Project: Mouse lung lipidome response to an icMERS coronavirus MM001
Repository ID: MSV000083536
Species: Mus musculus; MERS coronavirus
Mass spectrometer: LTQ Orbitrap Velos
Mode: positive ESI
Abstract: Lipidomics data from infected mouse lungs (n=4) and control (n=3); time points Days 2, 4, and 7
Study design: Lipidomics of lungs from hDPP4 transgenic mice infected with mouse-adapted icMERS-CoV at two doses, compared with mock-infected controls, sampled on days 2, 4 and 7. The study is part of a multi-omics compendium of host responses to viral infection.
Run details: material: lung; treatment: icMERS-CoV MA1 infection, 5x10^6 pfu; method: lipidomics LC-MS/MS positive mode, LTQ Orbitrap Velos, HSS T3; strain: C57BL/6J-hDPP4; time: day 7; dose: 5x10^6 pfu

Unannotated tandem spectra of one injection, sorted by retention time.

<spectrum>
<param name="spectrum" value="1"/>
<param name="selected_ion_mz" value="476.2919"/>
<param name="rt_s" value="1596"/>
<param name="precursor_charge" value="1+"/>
<productMz>415.4338 416.4745 419.3496 420.3506 433.4940 440.7730 441.5197 457.4861 458.4723 459.4246</productMz>
<relInt>6 4 4 14 4 4 9 10 33 100</relInt>
</spectrum>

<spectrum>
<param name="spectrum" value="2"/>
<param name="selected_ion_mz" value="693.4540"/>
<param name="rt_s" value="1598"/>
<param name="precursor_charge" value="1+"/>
<productMz>184.0796 411.2264 437.2992 438.4001 505.4616 506.4696 635.5306 674.7134 675.6098 676.6592</productMz>
<relInt>10 11 37 5 100 22 4 5 20 5</relInt>
</spectrum>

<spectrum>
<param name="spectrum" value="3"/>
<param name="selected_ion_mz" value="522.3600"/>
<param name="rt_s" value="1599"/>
<productMz>184.1008 504.4670</productMz>
<relInt>28 100</relInt>
</spectrum>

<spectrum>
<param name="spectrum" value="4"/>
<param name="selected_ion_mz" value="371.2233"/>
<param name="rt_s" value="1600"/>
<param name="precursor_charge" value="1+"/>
<productMz>129.0655 147.1649 177.1571 217.2079 241.1817 245.2122 259.2652 297.2942 313.3135 315.3503 325.3643 327.3753 353.3638 354.3512 355.1778</productMz>
<relInt>9 4 5 7 7 6 37 7 6 15 7 6 100 15 14</relInt>
</spectrum>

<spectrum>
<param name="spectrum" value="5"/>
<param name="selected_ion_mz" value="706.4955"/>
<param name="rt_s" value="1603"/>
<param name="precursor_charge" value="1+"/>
<productMz>184.0480 648.5652 662.6847 688.5863 689.5397</productMz>
<relInt>62 100 8 18 6</relInt>
</spectrum>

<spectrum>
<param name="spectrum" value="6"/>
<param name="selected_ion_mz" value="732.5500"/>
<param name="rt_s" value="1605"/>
<productMz>184.0226 255.2455 315.1943 455.3871 515.3333 655.5092 714.6007 715.6714</productMz>
<relInt>100 7 7 9 17 10 16 7</relInt>
</spectrum>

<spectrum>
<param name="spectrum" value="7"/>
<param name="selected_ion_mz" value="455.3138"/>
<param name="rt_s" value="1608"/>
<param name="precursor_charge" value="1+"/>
<productMz>155.1836 169.1959 170.1602 171.1895 187.1245 289.3245 323.3929 342.3703 395.3878 396.4505 397.2825 399.3303 410.3909 419.4872 423.4274 436.5369 437.4171 438.4308</productMz>
<relInt>5 7 7 5 15 5 6 10 30 9 34 11 5 27 7 12 100 16</relInt>
</spectrum>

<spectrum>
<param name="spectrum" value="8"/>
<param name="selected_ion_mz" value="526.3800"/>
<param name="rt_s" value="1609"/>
<productMz>184.0053 185.0267 385.3630 468.4416 508.4583 509.4519</productMz>
<relInt>13 6 5 7 100 10</relInt>
</spectrum>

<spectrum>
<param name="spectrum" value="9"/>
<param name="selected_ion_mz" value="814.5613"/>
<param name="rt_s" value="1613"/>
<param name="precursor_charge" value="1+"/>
<productMz>184.0048 532.2802 629.6710 673.5653 674.5490 714.5685 755.5688 778.6089 796.6582 797.3872</productMz>
<relInt>14 6 14 5 25 50 6 7 100 5</relInt>
</spectrum>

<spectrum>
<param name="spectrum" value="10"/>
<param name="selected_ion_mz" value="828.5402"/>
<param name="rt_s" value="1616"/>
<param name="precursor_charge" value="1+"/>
<productMz>184.0134 687.5232 769.5370 792.6433 810.6466</productMz>
<relInt>14 5 30 9 100</relInt>
</spectrum>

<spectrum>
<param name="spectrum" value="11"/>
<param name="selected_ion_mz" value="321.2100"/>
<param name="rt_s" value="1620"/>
<productMz>320.2194 320.2367 320.2543 320.3142 320.3753 320.3924 321.2104 321.2819 321.3168</productMz>
<relInt>1 1 1 100 1 1 22 1 12</relInt>
</spectrum>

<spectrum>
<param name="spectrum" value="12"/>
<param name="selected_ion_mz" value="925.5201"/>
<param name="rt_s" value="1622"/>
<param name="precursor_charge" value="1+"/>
<productMz>115.9177 125.0000 181.0514 184.0731 213.2264 283.0054 334.2707 496.2854 501.0534 514.4258 602.9554 662.5380 742.5396</productMz>
<relInt>6 8 12 100 6 6 7 7 8 8 8 7 17</relInt>
</spectrum>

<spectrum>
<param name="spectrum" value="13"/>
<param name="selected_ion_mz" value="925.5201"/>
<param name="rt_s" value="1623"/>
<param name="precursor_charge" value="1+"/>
<productMz>552.3348 614.7754 640.7859 643.5155 665.5476 801.4746 805.6698 817.7930 838.6785 851.6652 865.6290 866.7041 889.7294 893.7375 896.0378 906.6801 907.7827 908.8129</productMz>
<relInt>13 12 10 44 20 10 15 11 20 10 27 56 12 28 11 17 100 14</relInt>
</spectrum>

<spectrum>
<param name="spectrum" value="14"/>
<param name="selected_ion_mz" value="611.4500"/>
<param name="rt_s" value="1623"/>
<productMz>149.0452 221.0842 222.0851 239.0952 240.0953 274.9702 281.0518 282.0508 285.0099 286.0100 299.0621 300.0624 337.2738 355.0702 356.0707 401.9850 416.0373 490.0581</productMz>
<relInt>10 21 10 10 6 8 8 6 13 8 11 8 11 70 100 7 11 4</relInt>
</spectrum>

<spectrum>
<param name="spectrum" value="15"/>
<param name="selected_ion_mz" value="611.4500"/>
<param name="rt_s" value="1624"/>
<productMz>355.1973 356.1954 357.1827 553.5840 593.5656 594.5745</productMz>
<relInt>37 45 10 8 17 100</relInt>
</spectrum>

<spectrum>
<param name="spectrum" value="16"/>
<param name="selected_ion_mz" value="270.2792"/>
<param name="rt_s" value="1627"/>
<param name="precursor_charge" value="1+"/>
<productMz>151.1594 155.1584 195.1654 197.1833 210.1534 211.1991 212.2598 228.2032 234.2695 235.2645 242.2334 252.1987 253.2336</productMz>
<relInt>6 7 5 5 16 14 7 11 15 11 6 100 57</relInt>
</spectrum>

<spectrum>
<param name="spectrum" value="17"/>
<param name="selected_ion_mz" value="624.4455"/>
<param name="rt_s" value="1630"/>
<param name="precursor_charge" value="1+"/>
<productMz>384.2661 431.5213 483.5596 561.4775 564.7495 565.4787 566.4992 579.6292 605.9959 606.7124 607.4797 612.9163 615.7976 624.4482</productMz>
<relInt>4 100 5 10 5 12 10 6 5 37 56 11 7 49</relInt>
</spectrum>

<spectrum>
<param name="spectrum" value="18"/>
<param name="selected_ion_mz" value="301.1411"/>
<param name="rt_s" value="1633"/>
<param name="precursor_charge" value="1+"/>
<productMz>123.0582 135.1122 149.0251 163.2114 171.1892 189.0923 200.1455 217.2311 231.2831 239.1424 241.1704 245.2233 255.2404 257.2696 259.1786 270.2326 284.2874 291.9492</productMz>
<relInt>32 41 44 50 52 81 36 92 73 29 32 69 33 35 64 36 100 62</relInt>
</spectrum>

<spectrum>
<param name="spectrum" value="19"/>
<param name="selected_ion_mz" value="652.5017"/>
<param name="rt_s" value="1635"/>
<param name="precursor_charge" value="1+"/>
<productMz>171.0979 227.2075 594.5393 607.5834 634.6275 635.5759</productMz>
<relInt>48 100 6 5 5 13</relInt>
</spectrum>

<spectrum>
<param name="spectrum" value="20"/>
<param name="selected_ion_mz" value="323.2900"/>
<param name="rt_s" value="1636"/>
<productMz>109.1136 123.0449 137.1612 151.0979 169.1162 179.1280 183.1553 193.2017 197.1308 207.1268 211.2481 225.1676 239.1822 249.2480 253.2054 267.2553 277.3311 305.3142</productMz>
<relInt>6 6 12 12 13 8 15 9 15 12 12 22 21 18 17 14 46 100</relInt>
</spectrum>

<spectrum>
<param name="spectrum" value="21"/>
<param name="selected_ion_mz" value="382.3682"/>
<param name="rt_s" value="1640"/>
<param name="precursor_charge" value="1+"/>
<productMz>324.3759 327.3151 337.4069 341.3119 347.4272 364.4401 365.4399</productMz>
<relInt>8 5 8 5 14 100 59</relInt>
</spectrum>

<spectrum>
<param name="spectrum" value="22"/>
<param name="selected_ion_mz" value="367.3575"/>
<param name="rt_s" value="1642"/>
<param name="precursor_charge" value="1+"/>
<productMz>95.0856 97.1013 109.1013 111.1170 121.1013 123.1169 125.1324 135.1170 137.1326 141.1272 149.1327 151.1482 163.1481 165.1634 191.1791 322.3099 349.3464 350.3772</productMz>
<relInt>53 56 94 52 15 100 22 16 63 14 20 45 14 35 19 43 14 18</relInt>
</spectrum>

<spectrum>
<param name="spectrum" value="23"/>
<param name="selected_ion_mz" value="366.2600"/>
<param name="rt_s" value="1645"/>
<productMz>100.0395 123.0420 268.2863 296.3332 306.2875 307.3141 308.2745 309.1857 324.3195 330.3803 331.4012 334.2579 338.3492 348.3092 349.3640</productMz>
<relInt>4 6 6 4 11 11 15 4 10 8 5 5 17 100 40</relInt>
</spectrum>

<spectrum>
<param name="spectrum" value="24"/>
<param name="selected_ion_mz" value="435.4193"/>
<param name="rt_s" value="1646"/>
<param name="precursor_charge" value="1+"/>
<productMz>109.1104 123.1442 137.1118 151.1418 165.1618 191.2302 233.2449 275.3387 295.3476 323.1485 351.3464 365.3590 377.2987 379.3341 399.4638 417.4319 418.2022 435.4146</productMz>
<relInt>12 7 5 23 6 5 5 6 5 11 5 5 6 7 9 100 8 32</relInt>
</spectrum>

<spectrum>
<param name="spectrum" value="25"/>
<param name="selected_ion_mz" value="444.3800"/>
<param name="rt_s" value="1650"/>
<productMz>223.2488 224.1944 257.2907 286.2253 310.3231 311.3699 318.1942 346.4120 381.4686 384.3021 386.3821 387.2987 388.3151 398.4617 399.3194 409.4628 426.4112 427.3552</productMz>
<relInt>18 19 12 9 9 36 15 7 19 18 24 14 43 14 13 8 100 61</relInt>
</spectrum>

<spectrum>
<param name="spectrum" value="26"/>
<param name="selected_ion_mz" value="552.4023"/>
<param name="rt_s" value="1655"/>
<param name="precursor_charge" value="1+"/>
<productMz>184.1362 534.5216</productMz>
<relInt>72 100</relInt>
</spectrum>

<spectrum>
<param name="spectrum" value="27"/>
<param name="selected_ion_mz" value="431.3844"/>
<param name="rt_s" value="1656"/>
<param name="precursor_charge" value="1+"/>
<productMz>163.1134 173.1091 175.1861 181.1888 193.1375 198.0761 209.0968 226.2059 227.1432 228.1729 244.1130 318.9442 320.9362 343.0849 371.2989 386.3581 403.3670 413.3618</productMz>
<relInt>12 18 7 8 11 9 11 8 19 51 100 16 27 7 8 8 14 33</relInt>
</spectrum>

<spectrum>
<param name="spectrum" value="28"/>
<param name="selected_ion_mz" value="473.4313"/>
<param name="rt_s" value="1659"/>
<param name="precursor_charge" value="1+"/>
<productMz>95.0853 103.9292 109.1018 119.0851 121.1026 123.0422 123.0802 123.1170 132.1390 149.1334 149.9492 209.0759 287.1672 320.3308 354.7143 361.1571 417.2210 455.3980</productMz>
<relInt>51 28 84 33 30 47 61 79 49 33 25 37 40 66 27 63 100 42</relInt>
</spectrum>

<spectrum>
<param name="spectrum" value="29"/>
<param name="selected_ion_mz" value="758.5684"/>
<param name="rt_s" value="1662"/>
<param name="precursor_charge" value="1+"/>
<productMz>184.0227 184.9004 281.1245 341.1077 355.1072 429.1375 503.2005 504.2339 699.6168 714.5498 740.5656 741.5494</productMz>
<relInt>100 4 24 5 5 14 27 4 13 5 19 6</relInt>
</spectrum>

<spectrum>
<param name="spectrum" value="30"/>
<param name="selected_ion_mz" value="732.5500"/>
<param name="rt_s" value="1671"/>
<productMz>184.1143 714.7386 715.7043</productMz>
<relInt>100 11 7</relInt>
</spectrum>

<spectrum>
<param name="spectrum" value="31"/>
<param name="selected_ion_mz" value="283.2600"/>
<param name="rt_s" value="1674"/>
<productMz>157.0752 171.1673 177.1605 185.1754 199.1966 213.1718 227.2716 265.3167 266.2240</productMz>
<relInt>6 4 5 8 11 6 6 100 5</relInt>
</spectrum>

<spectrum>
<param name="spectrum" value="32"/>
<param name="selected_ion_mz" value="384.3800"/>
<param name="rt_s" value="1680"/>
<productMz>340.4053 356.4119 366.3950 367.3256</productMz>
<relInt>4 9 100 16</relInt>
</spectrum>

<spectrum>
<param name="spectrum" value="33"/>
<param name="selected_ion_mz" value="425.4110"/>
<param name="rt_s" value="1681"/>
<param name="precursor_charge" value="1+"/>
<productMz>245.2566 303.2934 312.3803 313.3679 337.3702 341.3584 351.3806 365.3702 367.4280 369.3562 378.4361 381.4534 382.2986 389.4586 397.4521 407.4267 408.3986</productMz>
<relInt>4 21 7 10 8 6 4 20 10 54 13 7 5 9 6 100 44</relInt>
</spectrum>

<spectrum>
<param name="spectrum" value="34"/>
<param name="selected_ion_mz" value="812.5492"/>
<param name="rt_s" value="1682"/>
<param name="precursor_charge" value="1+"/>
<productMz>184.0529 605.7830 627.6577 653.6654 671.6160 672.5953 712.6251 714.6434 725.6014 753.5776 754.6035 769.6423 776.6222 777.7837 794.6420 795.6742 812.5436</productMz>
<relInt>25 4 54 9 32 5 8 7 6 52 4 6 10 5 100 8 16</relInt>
</spectrum>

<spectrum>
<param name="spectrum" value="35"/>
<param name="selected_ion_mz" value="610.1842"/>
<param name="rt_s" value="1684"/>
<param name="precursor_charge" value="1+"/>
<productMz>149.0450 171.1380 172.1413 221.0842 227.2005 228.2040 239.0947 281.0517 285.0099 299.0621 344.9763 355.0701 400.9844 415.0369 418.9947</productMz>
<relInt>15 39 19 25 31 25 12 13 28 19 4 100 9 9 6</relInt>
</spectrum>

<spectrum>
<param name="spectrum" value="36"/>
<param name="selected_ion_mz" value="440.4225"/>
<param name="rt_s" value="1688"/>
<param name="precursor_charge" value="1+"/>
<productMz>341.3938 342.3350 358.3152 377.3275 380.3822 381.2946 382.4272 384.2832 395.4490 404.4038 405.4694 422.3913 423.4041</productMz>
<relInt>4 12 8 5 11 8 100 5 9 9 5 77 39</relInt>
</spectrum>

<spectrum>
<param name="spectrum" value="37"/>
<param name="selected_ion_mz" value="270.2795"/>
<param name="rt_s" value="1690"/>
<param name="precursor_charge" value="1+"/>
<productMz>71.0839 182.1814 185.1778 195.2456 224.2424 228.2835 234.1645 235.2882 252.2374 253.3206 262.1774</productMz>
<relInt>8 5 4 4 10 37 19 5 100 52 8</relInt>
</spectrum>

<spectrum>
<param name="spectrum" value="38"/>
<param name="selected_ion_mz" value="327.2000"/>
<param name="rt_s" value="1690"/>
<productMz>98.9843 105.0336 137.0233 215.0701 249.1487 327.1960</productMz>
<relInt>4 10 25 72 7 100</relInt>
</spectrum>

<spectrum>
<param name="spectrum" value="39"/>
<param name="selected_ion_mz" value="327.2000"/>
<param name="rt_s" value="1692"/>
<productMz>110.9335 127.1275 133.0526 151.1737 175.1448 177.1980 197.2429 215.2542 251.0959 252.0589 253.3209 254.9838 267.2838 269.2288 281.3251 285.3450 297.3367 310.3688</productMz>
<relInt>7 6 22 6 11 25 11 34 100 7 25 8 48 17 11 16 6 54</relInt>
</spectrum>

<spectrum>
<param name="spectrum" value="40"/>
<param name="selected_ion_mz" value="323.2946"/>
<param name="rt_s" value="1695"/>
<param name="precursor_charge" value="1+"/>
<productMz>95.0856 97.1013 109.1012 111.1170 113.0598 123.0806 123.1169 127.0754 137.0961 137.1324 141.0910 151.1116 151.1481 155.1068 165.1636 277.2888 305.2834 323.2914</productMz>
<relInt>65 29 100 24 69 30 86 26 26 65 23 23 52 33 28 24 36 70</relInt>
</spectrum>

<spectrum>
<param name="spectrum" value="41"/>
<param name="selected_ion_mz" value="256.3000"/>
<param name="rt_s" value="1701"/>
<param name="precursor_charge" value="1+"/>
<productMz>138.1606 170.1996 179.2016 180.2215 182.1054 196.1510 199.2407 200.1584 210.2097 214.0862 221.1861 238.0989 239.1376</productMz>
<relInt>5 11 9 5 6 22 5 8 9 8 9 100 60</relInt>
</spectrum>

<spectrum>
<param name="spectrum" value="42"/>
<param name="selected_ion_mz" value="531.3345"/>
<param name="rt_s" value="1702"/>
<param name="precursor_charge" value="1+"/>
<productMz>203.2223 265.2748 309.2578 329.3739 391.3701 419.4789 437.3685 457.1246 471.4709 473.4760 475.2590 485.4632 486.4385 487.4030 495.5194 512.8048 513.4758 514.4997</productMz>
<relInt>16 7 7 7 7 6 6 8 14 24 16 8 15 7 10 33 100 22</relInt>
</spectrum>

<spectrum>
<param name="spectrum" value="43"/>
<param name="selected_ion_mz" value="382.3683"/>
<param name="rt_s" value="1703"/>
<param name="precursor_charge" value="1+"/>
<productMz>253.2563 322.3720 336.3550 341.3053 355.3687 364.4220 365.3652</productMz>
<relInt>6 8 9 4 41 100 80</relInt>
</spectrum>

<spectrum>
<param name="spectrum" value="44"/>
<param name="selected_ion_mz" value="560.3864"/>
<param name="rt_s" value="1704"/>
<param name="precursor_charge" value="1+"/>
<productMz>287.3080 403.4560 416.9593 473.3539 484.5008 497.5259 499.4290 500.4592 501.4503 502.4560 514.6816 515.6014 523.6154 524.6887 525.4504 541.6912 542.5402 543.4679</productMz>
<relInt>7 8 12 71 8 12 7 21 25 22 10 20 12 18 11 73 100 66</relInt>
</spectrum>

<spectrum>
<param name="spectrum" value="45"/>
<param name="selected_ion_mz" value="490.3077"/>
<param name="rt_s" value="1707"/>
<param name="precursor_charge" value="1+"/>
<productMz>371.3641 427.3795 430.4449 431.5086 432.4643 433.4278 434.3560 445.2814 446.2848 447.4717 455.4305 460.2920 471.7865 472.4793 473.4353</productMz>
<relInt>8 7 6 7 7 4 13 6 5 6 6 4 6 100 44</relInt>
</spectrum>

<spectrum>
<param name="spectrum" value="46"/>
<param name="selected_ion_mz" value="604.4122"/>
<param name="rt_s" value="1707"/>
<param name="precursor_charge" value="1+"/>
<productMz>132.1384 185.0979 487.2761 517.3219</productMz>
<relInt>66 100 5 5</relInt>
</spectrum>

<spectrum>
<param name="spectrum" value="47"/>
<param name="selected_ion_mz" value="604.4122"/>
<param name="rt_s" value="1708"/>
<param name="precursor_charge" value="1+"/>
<productMz>132.1202 185.1033 499.4430 517.3042 545.3934 546.4572 585.8259 586.6221 587.4882</productMz>
<relInt>100 8 8 4 6 20 5 40 21</relInt>
</spectrum>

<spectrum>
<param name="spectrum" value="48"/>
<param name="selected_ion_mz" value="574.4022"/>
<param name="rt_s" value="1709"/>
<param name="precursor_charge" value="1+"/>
<productMz>256.2787 306.3033 317.3327 389.4564 473.4267 511.5194 514.5206 515.4634 516.5302 517.4528 529.5999 530.5783 538.6633 539.5571 555.6171 556.5060 557.5835 565.3684</productMz>
<relInt>13 8 12 18 11 10 16 55 17 8 14 9 10 17 29 100 47 14</relInt>
</spectrum>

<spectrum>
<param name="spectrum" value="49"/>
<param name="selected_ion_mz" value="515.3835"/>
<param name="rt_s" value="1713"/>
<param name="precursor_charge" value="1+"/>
<productMz>370.7427 403.3025 413.3934 440.6558 441.4135 445.5006 452.5182 455.3550 457.3966 459.3312 470.4732 471.4859 472.7005 479.4157 497.5125 498.4810 499.3510 506.4551</productMz>
<relInt>6 16 6 5 7 5 5 15 18 100 9 11 6 13 99 32 6 7</relInt>
</spectrum>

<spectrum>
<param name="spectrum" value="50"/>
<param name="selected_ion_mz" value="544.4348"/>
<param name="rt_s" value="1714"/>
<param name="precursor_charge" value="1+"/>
<productMz>104.1071 184.0734 227.0827 485.2627 526.3351</productMz>
<relInt>45 100 6 21 6</relInt>
</spectrum>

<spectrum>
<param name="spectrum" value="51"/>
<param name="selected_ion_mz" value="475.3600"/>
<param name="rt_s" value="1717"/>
<productMz>126.0220 195.1378 196.1411 362.1597 363.1625 418.2225 419.2253 475.3546</productMz>
<relInt>12 13 11 14 22 28 100 7</relInt>
</spectrum>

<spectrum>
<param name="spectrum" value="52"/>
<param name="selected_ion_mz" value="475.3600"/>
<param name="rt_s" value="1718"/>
<productMz>418.3479 419.3046 457.7036 458.4132</productMz>
<relInt>16 50 12 100</relInt>
</spectrum>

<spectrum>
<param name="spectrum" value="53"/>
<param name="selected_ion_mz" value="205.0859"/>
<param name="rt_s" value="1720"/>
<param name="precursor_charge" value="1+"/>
<productMz>108.0446 135.1183 144.0679 159.8714 163.9684 170.1333 177.1446 198.8423</productMz>
<relInt>58 59 53 55 100 50 57 51</relInt>
</spectrum>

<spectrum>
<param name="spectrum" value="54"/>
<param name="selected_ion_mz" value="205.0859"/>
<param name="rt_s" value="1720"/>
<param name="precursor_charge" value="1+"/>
<productMz>149.0178 149.9020 159.8414 164.0784</productMz>
<relInt>100 12 4 14</relInt>
</spectrum>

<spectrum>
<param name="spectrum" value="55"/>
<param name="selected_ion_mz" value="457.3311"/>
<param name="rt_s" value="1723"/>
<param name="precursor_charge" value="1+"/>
<productMz>195.2149 331.2741 397.3411 439.4759</productMz>
<relInt>15 100 6 9</relInt>
</spectrum>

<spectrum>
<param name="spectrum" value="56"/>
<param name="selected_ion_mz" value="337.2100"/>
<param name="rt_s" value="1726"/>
<productMz>123.1235 277.2710 295.2277 319.3764 320.3556</productMz>
<relInt>10 11 4 100 9</relInt>
</spectrum>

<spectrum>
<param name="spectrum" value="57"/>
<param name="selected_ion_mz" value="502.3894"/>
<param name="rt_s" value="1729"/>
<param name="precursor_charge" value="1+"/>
<productMz>292.3550 331.2599 361.4184 404.3472 421.3705 439.4906 441.2272 442.3238 443.3973 444.3561 446.4039 457.4007 459.4084 467.5321 484.4619 485.4074 493.6656</productMz>
<relInt>7 11 21 6 5 8 5 11 11 11 12 63 18 11 66 100 8</relInt>
</spectrum>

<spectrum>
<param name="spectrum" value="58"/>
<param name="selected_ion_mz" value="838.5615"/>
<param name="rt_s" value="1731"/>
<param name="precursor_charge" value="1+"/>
<productMz>184.0340 653.6801 738.6071 779.6284 820.6429</productMz>
<relInt>7 11 14 9 100</relInt>
</spectrum>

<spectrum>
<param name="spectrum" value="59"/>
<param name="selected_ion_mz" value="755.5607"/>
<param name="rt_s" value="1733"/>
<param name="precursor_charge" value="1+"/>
<productMz>184.0914 365.3804 366.3789 447.4113 572.6802 614.6198 620.5897 631.7084 657.7198 679.5426 695.5759 696.6415 697.7196 710.0460 711.7484 737.6603 738.5927 747.0135</productMz>
<relInt>6 6 6 7 9 13 5 7 13 13 24 100 19 7 8 60 16 7</relInt>
</spectrum>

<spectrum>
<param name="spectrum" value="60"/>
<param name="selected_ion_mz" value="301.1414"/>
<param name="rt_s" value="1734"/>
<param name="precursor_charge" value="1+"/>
<productMz>135.1410 145.1180 147.1750 189.1649 205.1926 213.1809 217.2095 239.2031 241.2953 242.1202 243.2582 245.2419 253.2646 255.3114 256.1916 265.2528 284.3539 291.9893</productMz>
<relInt>26 23 31 32 50 32 29 37 80 27 22 51 31 80 82 29 100 22</relInt>
</spectrum>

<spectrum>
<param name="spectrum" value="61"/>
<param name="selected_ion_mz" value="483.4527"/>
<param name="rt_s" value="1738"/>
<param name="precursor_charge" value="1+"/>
<productMz>227.1573 338.3970 356.3809 396.4561 399.3248 423.3935 424.4249 425.5002 427.3916 438.4377 465.4509 466.4980 475.3479</productMz>
<relInt>5 4 8 57 7 9 5 14 6 9 100 33 5</relInt>
</spectrum>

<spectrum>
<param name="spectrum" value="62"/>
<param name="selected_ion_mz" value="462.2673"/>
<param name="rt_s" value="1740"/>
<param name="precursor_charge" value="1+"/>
<productMz>126.0377 207.9924 265.2896 319.2994 337.3169 338.2404 385.4485 444.4234 445.2784</productMz>
<relInt>6 6 4 25 100 5 5 17 22</relInt>
</spectrum>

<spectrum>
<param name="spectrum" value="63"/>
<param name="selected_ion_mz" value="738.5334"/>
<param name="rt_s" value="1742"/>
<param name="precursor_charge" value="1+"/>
<productMz>184.0600 364.2747 375.2442 390.4639 472.9603 496.4651 525.9360 597.7106 608.9292 640.6997 675.6045 678.9594 679.7351 680.6788 702.7897 706.5958 720.6428 721.6234</productMz>
<relInt>15 16 10 13 9 14 13 26 9 17 11 22 12 24 11 17 100 36</relInt>
</spectrum>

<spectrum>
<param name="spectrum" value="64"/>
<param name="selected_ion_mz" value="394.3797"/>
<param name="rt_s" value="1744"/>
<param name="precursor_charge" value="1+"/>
<productMz>349.3526 376.4080 377.3878</productMz>
<relInt>5 40 100</relInt>
</spectrum>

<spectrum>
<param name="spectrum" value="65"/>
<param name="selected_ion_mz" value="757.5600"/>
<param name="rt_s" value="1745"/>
<productMz>184.0554 281.1259 355.1069 429.1293 503.1599 518.3913 574.6722 616.7141 659.1324 697.6046 698.7078 699.6816 714.7762 721.5793 725.6788 739.7107 740.6011 749.0369</productMz>
<relInt>29 49 7 25 54 11 16 10 10 24 100 11 7 7 8 46 27 7</relInt>
</spectrum>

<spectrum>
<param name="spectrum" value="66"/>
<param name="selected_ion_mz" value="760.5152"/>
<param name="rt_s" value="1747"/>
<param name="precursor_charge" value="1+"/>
<productMz>184.0540 484.4212 502.3605 520.3625 742.6490</productMz>
<relInt>14 6 66 100 39</relInt>
</spectrum>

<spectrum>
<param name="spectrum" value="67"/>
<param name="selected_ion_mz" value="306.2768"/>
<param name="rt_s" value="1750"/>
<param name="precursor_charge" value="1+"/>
<productMz>109.1086 149.1252 151.1269 152.1414 165.1874 178.1388 181.2297 184.9760 191.2256 208.0652 243.7559 246.2152 248.2527 250.3071 264.2921 278.2233 288.3327 289.3054</productMz>
<relInt>11 10 13 21 14 8 11 10 7 18 17 20 15 14 12 18 100 19</relInt>
</spectrum>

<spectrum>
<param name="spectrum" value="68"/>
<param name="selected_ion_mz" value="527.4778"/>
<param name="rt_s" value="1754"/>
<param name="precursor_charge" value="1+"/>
<productMz>509.5061 510.4725 519.1735</productMz>
<relInt>29 10 100</relInt>
</spectrum>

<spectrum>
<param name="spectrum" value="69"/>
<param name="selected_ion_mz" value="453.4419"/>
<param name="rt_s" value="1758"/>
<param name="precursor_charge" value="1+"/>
<productMz>170.2077 191.2134 313.3022 340.4165 365.4238 379.3984 393.4139 395.4504 397.3796 407.4422 417.4721 425.4704 435.4362 436.4427 444.2111 445.0578</productMz>
<relInt>5 6 5 7 5 5 13 10 7 7 7 6 100 35 6 8</relInt>
</spectrum>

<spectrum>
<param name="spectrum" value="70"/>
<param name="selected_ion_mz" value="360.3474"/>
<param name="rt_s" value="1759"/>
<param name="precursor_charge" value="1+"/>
<productMz>111.0893 115.0784 129.1335 191.2382 297.2716 301.2389 305.2330 315.3716 343.3930 344.3244</productMz>
<relInt>7 20 4 12 5 5 8 8 100 8</relInt>
</spectrum>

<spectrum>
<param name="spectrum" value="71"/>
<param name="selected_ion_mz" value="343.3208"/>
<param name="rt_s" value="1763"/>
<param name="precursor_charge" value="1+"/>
<productMz>97.1180 108.9462 111.1310 125.1195 139.1028 167.2144 181.1222 217.2457 231.1838 240.2341 241.2615 243.2987 253.3166 255.2009 283.3527 286.9043 325.3531 326.3401</productMz>
<relInt>27 6 35 27 12 12 10 5 7 17 10 8 6 12 15 9 100 24</relInt>
</spectrum>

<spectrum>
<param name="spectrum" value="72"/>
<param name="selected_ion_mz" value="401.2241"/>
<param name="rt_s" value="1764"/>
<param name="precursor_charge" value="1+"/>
<productMz>311.3307 345.1985 346.1848 365.4223 383.3833</productMz>
<relInt>7 100 10 8 37</relInt>
</spectrum>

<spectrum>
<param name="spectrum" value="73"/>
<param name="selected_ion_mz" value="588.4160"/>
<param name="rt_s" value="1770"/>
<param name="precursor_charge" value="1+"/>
<productMz>132.1365 447.4917 465.4691 507.4888 515.6117 516.5948 517.7018 525.6948 528.6283 529.5000 530.6061 544.5065 553.4777 556.5336 570.5298 571.4696 572.3868 579.6622</productMz>
<relInt>100 8 6 6 8 6 5 6 11 13 23 7 10 8 88 31 7 5</relInt>
</spectrum>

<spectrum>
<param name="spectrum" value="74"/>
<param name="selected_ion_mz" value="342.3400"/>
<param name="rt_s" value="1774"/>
<productMz>102.0255 109.1413 123.1357 125.0910 155.0971 186.2009 204.1669 236.2440 245.0546 255.2505 279.2024 281.8825 285.1916 297.2812 306.7812 308.3620 310.3497 314.3779</productMz>
<relInt>100 20 17 16 12 15 17 17 12 16 19 61 35 64 44 14 52 65</relInt>
</spectrum>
